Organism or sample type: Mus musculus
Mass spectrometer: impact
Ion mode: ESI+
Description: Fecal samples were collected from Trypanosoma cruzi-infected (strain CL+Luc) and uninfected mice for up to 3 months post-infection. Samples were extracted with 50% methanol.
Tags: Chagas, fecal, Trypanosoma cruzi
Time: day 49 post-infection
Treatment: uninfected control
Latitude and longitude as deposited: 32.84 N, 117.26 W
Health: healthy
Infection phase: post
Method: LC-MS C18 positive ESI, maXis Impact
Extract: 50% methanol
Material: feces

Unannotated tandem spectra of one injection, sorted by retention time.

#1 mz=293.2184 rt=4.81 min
m/z	Intensity
81.075	4
91.059	3
95.091	2
97.106	2
107.090	3
109.104	3
133.105	3
151.116	4
161.134	2
166.090	4
176.008	2
181.975	18
183.973	2
188.987	4
189.015	44
190.017	5
191.031	11
193.979	3
207.990	8
232.986	24
233.993	7
234.980	2
249.018	23
250.021	3
260.982	17
278.991	100
279.994	9
280.988	7

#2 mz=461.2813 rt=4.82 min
m/z	Intensity
331.212	2
389.253	100
390.256	22
391.260	3

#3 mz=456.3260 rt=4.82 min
m/z	Intensity
59.055	2
85.069	2
99.086	1
103.079	21
104.085	2
107.091	2
110.075	2
117.095	5
131.074	100
132.077	7
147.120	1
149.099	2
156.079	2
159.121	1
162.059	2
166.092	1
175.137	4
180.105	2
189.115	5
213.166	1
247.156	2
349.173	1
389.253	70
408.324	3
439.293	1
453.310	2
454.276	1
454.330	8

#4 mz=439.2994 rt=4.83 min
m/z	Intensity
59.055	4
85.069	3
103.079	20
105.075	3
107.088	3
117.096	5
120.090	3
123.047	6
131.074	100
132.077	8
133.105	3
137.063	6
144.046	3
145.104	4
151.078	3
160.125	3
174.139	2
175.135	4
189.127	2
199.151	3
231.115	9
254.201	6
277.182	7
282.232	3
296.250	2
382.322	13
400.333	6
419.243	2

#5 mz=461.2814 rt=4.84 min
m/z	Intensity
331.212	2
389.253	100
390.256	23
391.259	3

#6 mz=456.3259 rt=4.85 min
m/z	Intensity
59.055	2
85.069	2
103.080	23
104.083	2
110.075	1
117.094	5
121.106	1
131.074	100
132.077	7
133.105	1
137.062	1
151.081	1
156.081	2
159.120	1
175.136	2
180.104	1
189.116	5
251.190	1
273.173	1
309.092	1
333.180	1
349.169	2
351.184	2
369.199	2
389.163	1
389.253	77
439.288	1
454.329	5

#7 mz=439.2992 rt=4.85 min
m/z	Intensity
59.056	3
85.070	3
103.079	22
106.069	3
117.096	4
131.074	100
132.079	6
137.063	72
138.066	5
145.105	3
151.080	6
159.121	3
160.036	3
163.044	3
177.058	3
179.071	5
231.118	3
247.123	3
250.147	6
267.174	5
277.183	5
282.235	3
308.071	25
309.075	4
319.062	3
351.089	15
382.322	6
422.165	5

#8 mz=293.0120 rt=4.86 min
m/z	Intensity
91.058	1
93.073	3
107.089	2
109.069	1
133.103	2
147.120	2
151.115	3
176.009	2
181.977	29
182.980	3
183.973	2
189.015	79
190.018	6
191.011	2
191.032	2
193.977	4
207.992	1
223.122	1
232.987	48
233.988	6
234.978	2
249.018	2
260.981	21
261.985	2
262.976	1
278.991	100
279.994	14
280.987	7

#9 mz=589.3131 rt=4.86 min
m/z	Intensity
299.141	11
300.144	2
301.157	4
333.186	5
343.167	6
344.173	2
346.193	8
347.195	2
348.209	19
349.212	5
392.199	12
393.204	3
405.207	6
406.214	16
407.218	4
420.230	2
421.238	20
422.242	6
447.217	7
448.221	3
450.204	2
464.220	100
465.226	92
466.233	59
467.237	12
468.243	2
571.292	2
572.280	1

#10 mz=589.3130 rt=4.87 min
m/z	Intensity
299.142	19
300.145	3
301.157	4
333.185	6
334.189	1
343.167	9
344.173	2
346.194	10
347.197	3
348.209	22
349.213	6
392.199	14
393.202	3
405.207	7
406.213	21
407.218	5
420.230	2
421.238	22
422.241	6
447.217	8
448.220	3
450.203	2
464.220	100
465.226	91
466.234	83
467.238	19
468.242	3
571.293	2

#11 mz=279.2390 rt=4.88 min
m/z	Intensity
67.060	3
81.075	7
91.058	4
93.075	5
95.089	13
107.089	6
109.106	6
110.074	3
119.093	4
121.104	4
135.121	8
151.113	3
177.016	32
191.025	3
193.978	15
203.032	4
205.077	8
233.073	8
235.003	100
236.004	5
236.998	3
251.083	5
261.227	6

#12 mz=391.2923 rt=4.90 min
m/z	Intensity
105.074	23
107.090	29
109.105	13
119.090	26
121.105	17
133.105	54
145.105	26
147.120	65
159.120	29
161.136	51
171.121	14
175.152	17
185.135	13
193.126	16
199.152	15
207.142	34
211.152	19
213.167	29
231.178	21
232.174	19
245.156	12
247.172	31
261.188	36
337.255	13
353.249	14
355.266	100
356.270	22
373.276	30

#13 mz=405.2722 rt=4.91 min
m/z	Intensity
107.089	16
119.088	25
133.105	16
145.105	19
147.119	14
157.104	13
159.121	23
171.122	17
185.136	17
197.136	14
199.151	21
209.135	34
211.151	15
213.167	39
227.146	37
229.162	38
241.163	15
307.208	21
311.205	14
323.240	100
324.244	29
333.225	24
341.249	19
351.234	70
352.240	17
353.251	15
369.244	73
370.248	20

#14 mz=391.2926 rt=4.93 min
m/z	Intensity
95.089	28
105.074	42
107.089	46
119.090	54
121.104	31
133.105	67
135.121	26
145.104	51
147.121	62
157.106	36
159.120	41
161.136	65
175.152	25
193.125	26
199.151	28
207.140	40
211.151	42
213.168	35
231.177	29
235.002	24
245.156	25
247.171	45
261.187	49
353.252	41
355.265	100
356.269	30
371.260	26
373.275	36

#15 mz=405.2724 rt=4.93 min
m/z	Intensity
119.089	28
131.088	20
133.106	33
135.121	23
145.105	47
147.121	36
157.105	21
159.121	38
171.120	29
185.135	20
199.152	34
209.136	44
213.165	41
223.152	26
227.145	40
229.162	50
241.161	24
245.158	26
307.210	37
311.202	23
323.239	100
324.245	31
333.222	35
351.235	93
352.235	25
353.247	41
369.245	99
371.262	31

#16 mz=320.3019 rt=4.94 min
m/z	Intensity
91.059	68
92.063	11
95.089	11
107.091	6
109.105	10
119.089	6
121.104	5
135.086	4
135.121	6
136.122	4
145.102	7
154.164	9
157.105	4
159.118	5
177.096	4
212.150	8
213.164	5
228.201	6
228.235	100
229.240	8
249.184	7
250.223	4
258.157	6
320.298	91

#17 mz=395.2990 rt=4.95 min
m/z	Intensity
70.070	20
81.075	21
88.080	21
109.105	21
123.121	18
135.084	21
147.084	63
151.079	44
157.105	24
161.099	27
163.079	46
175.079	39
175.115	33
185.099	28
189.094	19
199.115	17
203.108	21
227.183	29
235.001	22
245.192	67
255.177	22
273.187	48
330.246	100
331.249	22
359.272	83
360.258	43
377.282	88
378.284	19

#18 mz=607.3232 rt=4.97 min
m/z	Intensity
148.079	34
149.083	4
150.094	5
166.090	100
167.093	11
168.105	11
180.105	10
231.153	2
273.162	22
274.165	4
275.178	3
287.141	3
291.173	38
292.176	8
293.188	9
303.173	5
305.152	3
341.153	2
357.147	5
358.153	2
359.161	2
464.220	2
480.213	4
481.218	2
482.230	8
483.235	2
484.244	2
587.287	2

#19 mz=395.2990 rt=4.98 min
m/z	Intensity
70.070	35
81.075	21
88.081	23
109.105	20
129.074	21
135.083	21
143.089	20
147.083	50
151.078	46
157.105	28
161.100	28
163.079	47
171.120	20
175.079	49
175.115	42
185.099	30
189.131	21
203.110	28
227.183	28
245.192	65
255.176	31
273.187	56
330.245	97
331.249	21
359.272	81
360.259	52
377.281	100
378.284	21

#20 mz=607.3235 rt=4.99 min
m/z	Intensity
148.079	33
149.084	5
150.095	3
166.090	100
167.093	11
168.105	7
180.105	4
231.152	2
273.163	20
274.165	4
275.143	1
275.177	2
291.173	35
292.177	6
293.188	6
299.142	2
301.158	1
303.172	2
305.151	1
341.150	2
357.147	5
358.151	1
359.162	3
464.220	2
482.230	8
483.232	3
484.243	2

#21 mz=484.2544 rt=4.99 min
m/z	Intensity
83.091	3
107.089	3
109.106	4
119.090	5
121.105	3
133.104	4
135.118	4
140.113	3
145.105	4
149.099	4
159.121	5
161.137	3
180.104	4
182.085	4
184.076	6
285.124	6
299.142	3
301.165	3
345.145	28
346.151	12
359.095	3
359.162	100
360.165	35
361.177	27
362.179	4
426.238	3
481.306	3
482.355	3

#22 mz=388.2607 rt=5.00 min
m/z	Intensity
95.090	14
105.074	14
107.090	12
109.105	11
119.089	15
121.104	18
131.089	9
133.105	24
135.120	26
145.105	19
147.121	37
149.136	16
157.105	10
159.120	53
161.136	33
173.136	20
175.151	12
177.130	16
185.135	12
193.126	12
195.141	12
199.150	21
213.167	17
215.183	9
254.205	12
337.254	16
355.264	100
373.275	9

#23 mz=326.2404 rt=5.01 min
m/z	Intensity
79.058	18
81.074	18
83.053	10
86.101	100
91.058	19
93.074	34
95.089	11
97.068	11
105.074	11
107.089	30
109.068	7
109.105	9
117.073	19
119.089	13
121.068	7
121.105	11
123.084	9
131.089	27
132.106	67
133.105	75
135.084	17
135.120	56
149.136	45
151.115	22
153.130	10
159.121	33
177.130	33
195.140	10

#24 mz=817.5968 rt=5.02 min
m/z	Intensity
147.120	1
159.120	5
161.136	2
173.136	2
175.151	1
181.125	1
193.125	1
195.141	1
207.141	1
213.167	1
241.198	1
247.172	1
255.213	1
273.186	1
313.218	3
319.244	2
337.255	10
338.258	3
343.265	3
345.281	1
355.265	100
356.268	27
357.271	4
373.276	64
374.279	18
375.281	2
391.286	3
392.289	1

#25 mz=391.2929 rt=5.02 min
m/z	Intensity
107.089	11
109.105	12
119.089	16
121.105	13
131.089	10
133.104	21
135.120	22
145.104	18
147.120	30
149.136	14
159.120	53
161.136	31
173.136	23
175.152	11
177.130	12
185.135	11
193.125	10
195.141	16
199.151	17
207.140	9
213.166	17
227.182	10
241.197	9
254.205	10
255.212	9
337.255	20
355.265	100
356.268	22

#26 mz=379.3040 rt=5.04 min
m/z	Intensity
81.074	11
109.105	9
123.120	12
129.073	10
135.084	14
143.089	9
147.084	37
151.079	23
157.104	12
161.099	17
163.078	34
171.120	11
175.078	31
175.115	21
185.099	14
189.094	13
189.130	10
199.115	10
203.109	17
227.182	17
245.192	35
255.177	21
273.187	40
290.214	16
344.260	94
345.264	18
361.287	100
362.290	19

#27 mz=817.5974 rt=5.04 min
m/z	Intensity
147.120	1
159.120	5
161.136	2
173.135	1
181.125	2
193.125	1
195.140	2
207.140	1
213.166	1
245.156	1
247.171	2
273.187	1
313.218	2
319.244	2
337.254	12
338.258	3
343.264	2
345.279	1
353.248	2
355.265	100
356.268	27
357.271	4
371.259	2
373.275	66
374.278	17
375.281	2
379.297	1
391.286	3

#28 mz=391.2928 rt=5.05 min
m/z	Intensity
95.090	11
105.073	11
107.089	16
109.105	12
119.089	16
121.104	12
131.090	10
133.104	21
135.120	25
145.105	21
147.120	34
149.136	15
157.104	12
159.120	51
161.136	36
173.135	25
175.151	12
177.130	13
185.135	14
187.151	10
195.140	12
199.151	18
213.166	15
227.183	10
337.254	32
355.265	100
356.267	23
373.277	10

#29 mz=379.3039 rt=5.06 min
m/z	Intensity
72.086	13
81.074	15
109.105	13
123.120	13
129.073	14
135.084	17
143.089	12
147.084	49
151.079	29
157.104	16
161.099	23
163.078	40
171.120	13
175.078	36
175.115	26
185.099	17
189.094	15
189.130	12
203.110	19
227.182	19
245.192	36
255.176	21
273.187	40
290.213	15
344.260	100
345.263	21
361.286	100
362.288	19

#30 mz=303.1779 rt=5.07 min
m/z	Intensity
85.035	6
119.089	5
124.079	11
148.079	7
151.079	4
166.088	14
180.104	18
181.110	4
181.982	8
202.123	5
213.103	4
214.112	7
215.120	25
215.157	7
216.122	4
224.129	8
227.119	6
228.127	11
229.134	10
230.143	12
231.152	5
233.133	5
243.151	100
244.155	13
245.158	5
257.169	6
267.151	5
288.150	4

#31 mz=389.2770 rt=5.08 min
m/z	Intensity
95.090	25
109.105	22
119.089	22
131.089	22
133.105	29
135.120	32
143.088	19
145.105	40
147.120	36
157.105	33
159.120	65
161.136	32
171.120	22
173.136	26
185.136	20
197.135	26
199.151	28
209.135	20
225.167	20
227.146	28
245.156	28
317.228	26
335.238	72
337.254	24
353.250	100
354.253	21
355.265	71
371.259	32

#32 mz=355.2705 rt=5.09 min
m/z	Intensity
143.089	78
145.104	100
147.120	28
157.104	78
159.121	52
169.105	42
170.111	34
171.119	42
183.120	47
185.135	67
196.126	25
197.135	24
199.151	54
209.136	48
210.142	22
213.167	22
225.166	52
227.146	42
235.150	79
245.155	66
253.161	48
271.172	47
285.188	24
297.188	59
311.204	26
317.227	31
335.239	27
353.248	40

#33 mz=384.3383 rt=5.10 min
m/z	Intensity
72.086	13
79.059	2
81.075	4
91.058	3
93.073	5
95.089	7
98.065	3
105.073	3
107.089	5
109.105	4
119.089	5
121.106	5
123.121	2
133.105	6
135.120	3
147.120	5
149.136	2
157.106	3
159.121	2
161.135	5
163.151	2
231.214	3
330.281	6
348.291	100
349.295	30
350.297	4
365.319	41
366.322	15

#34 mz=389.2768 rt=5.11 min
m/z	Intensity
95.090	19
105.074	18
107.090	18
119.089	19
133.105	34
143.089	19
145.105	28
147.120	26
157.105	30
159.120	35
173.136	17
175.115	22
183.120	20
185.135	22
197.136	30
199.151	23
209.135	22
211.151	21
225.167	22
227.147	26
243.141	23
245.157	27
317.229	28
335.239	80
353.250	100
354.253	22
355.263	26
371.261	36

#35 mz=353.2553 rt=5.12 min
m/z	Intensity
119.090	28
143.090	73
145.105	85
147.122	27
157.105	76
159.120	41
161.133	26
169.103	45
170.112	26
171.121	33
183.121	70
185.135	60
197.137	34
199.152	48
209.136	69
213.168	30
225.168	56
227.146	62
235.150	100
243.141	48
245.156	74
253.162	30
262.094	31
271.174	56
285.188	47
297.187	38
317.232	39
335.239	37

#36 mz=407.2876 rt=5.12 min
m/z	Intensity
107.090	10
145.105	20
147.121	19
157.105	13
159.120	16
161.136	9
171.120	9
185.135	11
197.136	21
199.151	24
209.134	10
211.152	11
213.167	48
225.167	10
227.147	16
231.177	14
243.141	50
244.144	10
245.156	15
271.172	11
307.245	49
308.248	12
325.255	19
335.240	31
336.243	9
353.250	100
354.254	29
371.260	35

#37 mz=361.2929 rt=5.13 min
m/z	Intensity
72.086	11
81.075	4
91.059	3
95.090	7
107.091	4
109.106	8
117.072	3
123.120	3
131.091	3
133.104	3
135.121	4
147.082	4
151.077	3
163.078	5
167.073	4
175.081	4
175.111	3
185.100	3
200.110	4
245.191	3
306.282	10
324.292	100
325.295	12
326.300	3
341.317	43
342.315	10
344.262	7
359.329	5

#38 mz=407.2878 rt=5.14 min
m/z	Intensity
119.090	11
133.105	12
145.105	23
147.120	24
157.105	15
159.121	19
161.135	11
171.120	13
183.120	10
185.135	14
197.135	23
199.151	29
209.135	11
211.150	11
213.167	59
227.146	19
231.177	17
243.140	39
245.156	18
307.245	39
308.249	10
313.219	10
325.255	26
335.240	27
353.250	100
354.254	23
371.260	39
372.263	10

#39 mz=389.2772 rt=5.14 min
m/z	Intensity
105.074	18
107.089	25
131.088	17
133.105	35
135.121	24
145.104	32
147.121	32
157.106	18
159.120	56
161.137	22
173.136	22
175.115	19
177.131	17
185.137	19
195.141	26
197.135	20
199.152	28
211.152	26
213.167	22
225.166	24
227.147	25
229.161	24
243.178	17
335.239	48
353.249	100
354.254	24
355.264	66
371.261	60

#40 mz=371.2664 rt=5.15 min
m/z	Intensity
93.075	34
105.074	41
107.090	51
109.104	36
119.089	54
121.104	34
131.090	36
133.105	74
135.120	46
143.089	28
145.105	78
147.120	81
157.105	32
159.121	100
161.136	66
171.120	37
173.136	44
185.136	33
199.153	30
211.151	35
213.167	38
225.167	30
229.161	64
243.178	28
261.187	51
335.241	30
353.250	45
355.266	98

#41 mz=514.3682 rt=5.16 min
m/z	Intensity
59.055	1
85.069	1
95.090	1
99.085	1
103.079	14
112.116	2
115.080	2
116.076	1
117.094	6
121.105	1
131.074	100
132.077	5
161.118	1
170.103	1
175.135	5
188.075	1
189.115	7
233.179	2
247.160	1
259.184	5
287.176	2
369.219	2
389.174	1
415.228	2
447.294	35
464.283	3
511.353	1
512.273	7

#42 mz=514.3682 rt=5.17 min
m/z	Intensity
85.069	1
103.080	21
104.082	2
109.106	1
112.117	4
115.079	1
116.074	1
117.095	6
131.074	100
132.078	9
135.122	1
146.100	3
165.094	1
170.105	1
171.107	1
175.137	4
189.115	7
219.163	1
221.151	1
229.157	1
247.158	2
259.183	17
260.187	3
287.177	5
415.224	1
447.294	38
497.328	1
512.274	3

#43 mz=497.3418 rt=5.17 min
m/z	Intensity
103.079	34
109.104	3
115.080	3
117.095	8
121.106	5
126.026	8
131.074	100
132.077	7
133.104	3
135.120	4
145.104	3
147.119	3
149.099	44
150.103	5
161.135	3
175.118	7
175.149	3
189.130	17
203.145	6
211.148	3
321.264	3
339.270	6
355.272	3
441.336	3
447.246	5
464.283	18
465.255	3
466.317	4

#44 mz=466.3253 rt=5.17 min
m/z	Intensity
85.033	49
123.048	79
133.104	6
137.062	6
144.106	15
145.105	10
147.120	7
159.120	11
161.135	8
163.079	6
173.136	6
175.152	5
277.220	22
278.223	6
305.214	99
306.217	21
355.265	27
373.277	12
407.247	21
411.227	6
419.268	6
429.234	27
437.274	7
446.283	19
446.785	13
447.243	100
448.247	21
463.241	7

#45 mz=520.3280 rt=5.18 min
m/z	Intensity
389.254	2
447.294	100
448.298	19
449.301	4

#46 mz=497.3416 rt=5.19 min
m/z	Intensity
59.055	3
85.069	4
99.082	2
103.079	23
107.091	3
109.104	2
117.094	7
119.089	3
123.120	2
126.024	3
131.074	100
132.077	7
133.106	3
135.119	3
145.105	3
148.078	3
149.100	21
150.104	2
161.136	3
175.116	2
175.140	3
189.130	9
203.145	2
215.182	3
226.181	2
321.259	2
339.271	4
464.285	7

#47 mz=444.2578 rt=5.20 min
m/z	Intensity
94.069	4
95.090	2
96.086	2
120.084	3
122.064	20
122.100	3
123.067	2
124.079	4
133.105	2
138.095	100
139.098	11
140.110	15
141.114	2
150.133	1
166.089	2
207.152	17
208.154	3
223.183	2
233.166	3
235.147	8
236.149	1
251.178	54
252.181	11
253.191	2
279.173	11
280.176	2
297.184	2
400.222	3

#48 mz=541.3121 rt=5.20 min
m/z	Intensity
116.074	16
120.084	14
122.063	6
132.107	2
138.095	55
139.098	5
140.111	7
207.152	13
208.156	2
223.183	2
233.166	2
235.147	10
236.150	2
251.178	100
252.181	18
261.163	3
263.141	22
264.145	4
279.173	50
280.176	10
285.162	2
382.212	5
398.246	6
399.250	2
426.241	21
427.243	7
466.316	2
497.278	2

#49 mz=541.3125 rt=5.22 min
m/z	Intensity
116.074	17
120.084	15
121.087	2
122.063	7
131.074	2
132.106	2
138.095	58
139.097	5
140.110	9
207.152	15
223.183	2
233.166	3
235.146	11
236.149	2
251.178	100
252.181	18
253.184	2
261.162	2
263.142	20
264.146	4
279.173	47
280.176	9
354.220	2
382.212	4
398.244	5
411.290	2
426.240	19
427.244	6

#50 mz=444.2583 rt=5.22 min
m/z	Intensity
94.071	3
105.073	3
109.105	4
119.089	4
120.085	5
121.105	4
122.064	25
122.099	3
124.080	3
138.095	100
139.097	11
140.109	13
145.106	5
146.029	3
147.120	5
149.099	3
149.137	3
151.079	3
159.118	3
166.090	3
207.152	17
233.170	4
235.146	9
251.178	55
252.181	12
279.172	8
297.185	4
317.182	3

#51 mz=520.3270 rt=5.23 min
m/z	Intensity
335.196	1
389.254	2
423.285	1
447.294	100
448.298	19
449.300	4
517.348	1
518.352	1
